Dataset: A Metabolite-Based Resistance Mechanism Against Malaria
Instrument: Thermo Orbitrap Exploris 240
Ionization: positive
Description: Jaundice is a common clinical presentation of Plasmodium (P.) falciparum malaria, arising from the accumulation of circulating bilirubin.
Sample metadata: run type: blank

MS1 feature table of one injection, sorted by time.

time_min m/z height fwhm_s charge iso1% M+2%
8.38 214.180 9.8e3 17 - - -
8.40 192.886 4.7e4 7 - - -
8.40 209.818 4.4e4 7 - - -
8.40 343.706 3.7e4 7 - - -
8.40 176.952 3.1e4 9 - - -
8.40 189.928 2.9e4 6 - - -
8.40 228.957 2.4e4 6 - - -
8.40 210.818 2.2e4 6 - - -
8.40 383.709 2.0e4 6 - - -
8.40 178.949 1.9e4 7 - - -
8.40 345.703 1.9e4 6 - - -
8.40 342.708 1.9e4 6 - - -
8.40 283.751 1.9e4 6 - - -
8.40 341.709 1.7e4 6 - - -
8.40 344.705 1.7e4 6 - - -
8.40 400.667 1.6e4 6 - - -
8.40 217.978 1.4e4 6 - - -
8.40 280.263 1.3e4 6 - - -
8.40 399.668 1.2e4 5 - - -
8.41 269.774 6.1e4 7 - - -
8.41 233.913 5.5e4 8 - - -
8.41 122.081 5.2e4 9 - - -
8.41 211.815 4.6e4 7 - - -
8.41 250.845 4.3e4 7 - - -
8.41 268.776 3.9e4 6 - - -
8.41 235.910 3.8e4 7 - - -
8.41 215.983 3.6e4 10 - - -
8.41 266.779 3.1e4 6 - - -
8.41 270.772 2.9e4 6 - - -
8.41 271.771 2.7e4 6 - - -
8.41 309.802 2.4e4 6 - - -
8.41 402.663 2.1e4 6 - - -
8.41 98.919 2.1e4 7 - - -
8.41 251.844 1.4e4 5 - - -
8.41 456.603 1.3e4 5 - - -
8.41 155.106 1.1e4 19 - - -
8.41 296.258 1.0e4 6 - - -
8.41 193.965 1.0e4 6 - - -
8.43 327.732 8.1e4 6 - - -
8.43 104.070 7.7e4 722 - - -
8.43 325.735 5.9e4 6 - - -
8.43 329.729 5.7e4 6 - - -
8.43 252.842 5.2e4 6 - - -
8.43 326.734 5.1e4 6 - - -
8.43 310.800 4.9e4 7 - - -
8.43 385.691 4.9e4 6 - - -
8.43 384.693 4.6e4 6 - - -
8.43 267.777 4.6e4 6 - - -
8.43 328.731 4.3e4 6 - - -
8.43 387.688 4.1e4 6 - - -
8.43 386.690 3.9e4 6 - - -
8.43 308.803 3.7e4 7 - - -
8.43 194.883 3.2e4 7 - - -
8.43 312.797 2.9e4 6 - - -
8.43 231.083 2.7e4 7 - - -
8.43 208.820 2.6e4 7 - - -
8.43 254.823 2.4e4 5 - - -
8.43 138.906 2.3e4 5 - - -
8.43 330.728 2.3e4 6 - - -
8.43 443.333 2.2e4 12 - - -
8.43 447.643 2.1e4 5 - - -
8.43 457.602 2.0e4 5 - - -
8.43 441.652 1.8e4 5 - - -
8.43 173.136 1.5e4 39 - - -
8.43 140.903 1.5e4 5 - - -
8.43 378.718 1.4e4 5 - - -
8.43 249.847 1.4e4 5 - - -
8.43 259.151 1.4e4 15 - - -
8.43 198.148 1.3e4 95 - - -
8.43 120.081 1.2e4 49 - - -
8.43 514.561 9.7e3 4 - - -
8.44 96.922 5.2e4 8 - - -
8.44 196.865 4.3e4 6 - - -
8.44 259.122 4.0e4 12 - - -
8.44 383.694 3.5e4 5 - - -
8.44 256.820 3.4e4 6 - - -
8.44 445.646 3.3e4 5 - - -
8.44 443.649 3.2e4 6 - - -
8.44 442.651 2.9e4 5 - - -
8.44 324.737 2.9e4 6 - - -
8.44 444.648 2.7e4 5 - - -
8.44 503.605 2.2e4 5 - - -
8.44 401.665 2.0e4 6 - - -
8.44 561.563 2.0e4 4 - - -
8.44 502.607 1.9e4 4 - - -
8.44 389.685 1.9e4 5 - - -
8.44 446.645 1.8e4 5 - - -
8.44 331.727 1.8e4 5 - - -
8.44 382.696 1.7e4 6 - - -
8.44 459.623 1.7e4 5 - - -
8.44 501.608 1.7e4 4 - - -
8.44 226.180 1.6e4 19 - - -
8.44 254.839 1.5e4 6 - - -
8.44 258.817 1.5e4 4 - - -
8.44 311.799 1.4e4 4 - - -
8.44 460.622 1.3e4 5 - - -
8.44 307.805 1.3e4 6 - - -
8.44 560.565 1.2e4 4 - - -
8.44 559.566 1.2e4 5 - - -
8.46 314.779 4.9e4 5 - - -
8.46 198.862 3.8e4 6 - - -
8.46 192.159 1.1e4 12 - - -
8.47 312.782 3.1e4 5 - - -
8.47 210.112 2.9e4 43 - - -
8.47 316.776 2.8e4 5 - - -
8.47 206.066 1.6e4 154 - - -
8.47 395.720 1.5e4 5 - - -
8.47 62.060 1.3e4 47 - - -
8.47 71.060 1.0e4 9 - - -
8.49 273.167 7.1e4 18 - - -
8.49 206.893 5.6e4 6 - - -
8.49 287.834 3.8e4 5 - - -
8.49 208.891 3.2e4 6 - - -
8.49 286.837 2.2e4 5 - - -
8.49 257.135 2.0e4 15 - - -
8.49 289.831 1.9e4 7 - - -
8.49 399.307 1.8e4 12 - - -
8.49 289.162 1.2e4 12 - - -
8.50 342.868 5.6e4 5 - - -
8.50 296.865 5.2e4 9 - - -
8.50 232.896 4.5e4 9 - - -
8.50 412.852 4.5e4 5 - - -
8.50 344.865 3.5e4 6 - - -
8.50 400.827 3.2e4 3 - - -
8.50 402.823 3.1e4 4 - - -
8.50 470.811 3.0e4 6 - - -
8.50 355.281 3.0e4 12 - - -
8.50 423.809 3.0e4 5 - - -
8.50 355.822 2.9e4 5 - - -
8.50 389.250 2.8e4 12 - - -
8.50 299.860 2.6e4 8 - - -
8.50 105.042 2.4e4 15 - - -
8.50 158.165 2.4e4 94 - - -
8.50 468.814 2.1e4 4 - - -
8.50 332.839 2.1e4 4 - - -
8.50 422.811 1.8e4 6 - - -
8.50 295.151 1.7e4 6 - - -
8.50 247.108 1.7e4 5 - - -
8.50 369.297 1.6e4 10 - - -
8.50 357.819 1.6e4 4 - - -
8.50 234.893 1.5e4 6 - - -
8.52 297.863 7.6e4 10 - - -
8.52 212.944 7.4e4 77 - - -
8.52 299.182 6.9e4 12 1 19 -
8.52 352.245 6.5e4 8 - - -
8.52 556.859 6.5e4 4 - - -
8.52 410.855 6.0e4 5 - - -
8.52 284.909 5.9e4 6 - - -
8.52 433.838 5.9e4 6 1 39 35
8.52 331.208 5.0e4 16 - - -
8.52 354.894 4.8e4 6 - - -
8.52 365.850 4.7e4 8 - - -
8.52 478.843 4.7e4 5 - - -
8.52 422.881 4.6e4 5 - - -
8.52 195.110 3.9e4 7 - - -
8.52 432.840 3.9e4 6 - - -
8.52 501.825 3.5e4 6 1 49 -
8.52 298.861 3.3e4 8 - - -
8.52 490.868 2.8e4 4 - - -
8.52 201.109 2.6e4 8 - - -
8.52 140.068 2.6e4 6 - - -
8.52 480.839 2.3e4 5 - - -
8.52 129.138 2.3e4 9 - - -
8.52 309.062 2.3e4 6 - - -
8.52 187.094 2.1e4 13 - - -
8.52 286.907 2.0e4 6 - - -
8.52 366.848 2.0e4 6 - - -
8.52 385.292 1.9e4 15 - - -
8.52 692.833 1.9e4 4 - - -
8.52 309.141 1.9e4 4 - - -
8.52 198.160 1.9e4 16 - - -
8.52 425.806 1.6e4 5 - - -
8.52 311.146 1.6e4 6 - - -
8.52 317.193 1.4e4 10 - - -
8.52 332.343 1.3e4 10 - - -
8.52 329.156 1.2e4 5 - - -
8.52 361.234 1.2e4 7 - - -
8.52 161.983 1.0e4 6 - - -
8.52 60.055 1.0e4 9 - - -
8.54 374.881 7.8e4 6 - - -
8.54 566.887 7.5e4 4 - - -
8.54 442.869 6.1e4 6 - - -
8.54 511.853 5.3e4 6 1 27 -
8.54 160.180 5.2e4 6 - - -
8.54 308.890 5.0e4 7 - - -
8.54 393.297 4.7e4 8 - - -
8.54 341.266 4.3e4 9 - - -
8.54 579.841 4.1e4 5 - - -
8.54 378.900 3.7e4 6 - - -
8.54 364.853 3.7e4 7 - - -
8.54 510.856 3.7e4 6 - - -
8.54 624.846 3.5e4 4 - - -
8.54 446.887 3.3e4 5 - - -
8.54 349.891 3.2e4 6 - - -
8.54 546.830 3.0e4 5 - - -
8.54 569.812 3.0e4 5 - - -
8.54 262.134 2.9e4 13 - - -
8.54 310.912 2.7e4 6 - - -
8.54 500.827 2.5e4 6 - - -
8.54 578.843 2.5e4 5 - - -
